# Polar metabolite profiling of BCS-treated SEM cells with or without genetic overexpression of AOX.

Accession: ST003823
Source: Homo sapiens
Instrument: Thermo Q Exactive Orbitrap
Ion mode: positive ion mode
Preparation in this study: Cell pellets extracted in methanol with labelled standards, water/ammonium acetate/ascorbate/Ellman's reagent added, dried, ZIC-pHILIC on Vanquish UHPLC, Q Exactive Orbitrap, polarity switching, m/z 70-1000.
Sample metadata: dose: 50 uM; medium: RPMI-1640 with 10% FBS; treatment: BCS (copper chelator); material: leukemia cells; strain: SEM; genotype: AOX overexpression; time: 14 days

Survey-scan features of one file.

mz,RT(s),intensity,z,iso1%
90.289,112,2.7e5,-,-
275.112,112,2.7e5,-,-
354.334,112,2.6e5,-,-
331.000,112,2.6e5,-,-
81.616,112,1.9e5,-,-
299.160,113,5.3e5,-,-
291.251,113,3.7e5,-,-
184.069,113,3.4e5,-,-
415.209,113,3.0e5,-,-
78.285,113,3.0e5,-,-
368.262,114,5.3e5,-,-
205.158,114,5.2e5,-,-
319.225,114,5.2e5,-,-
279.158,114,5.2e5,-,-
306.124,114,5.0e5,-,-
678.497,114,4.9e5,1,46
387.191,114,4.5e5,-,-
454.370,114,4.4e5,-,-
397.176,114,4.1e5,-,-
802.621,114,4.0e5,1,80
432.235,114,3.8e5,-,-
303.230,114,3.5e5,-,-
84.731,114,2.9e5,-,-
78.779,114,2.9e5,-,-
81.504,114,2.8e5,-,-
281.173,114,2.6e5,-,-
505.410,114,2.4e5,-,-
692.517,114,2.4e5,-,-
305.267,114,2.1e5,-,-
285.205,114,1.9e5,-,-
717.584,116,6.2e5,-,-
265.179,116,4.8e5,-,-
842.650,116,4.2e5,-,-
294.226,116,4.1e5,-,-
308.278,116,3.7e5,-,-
195.137,116,3.6e5,-,-
460.201,116,3.6e5,-,-
277.199,116,3.5e5,-,-
414.225,116,3.2e5,-,-
354.246,116,3.2e5,-,-
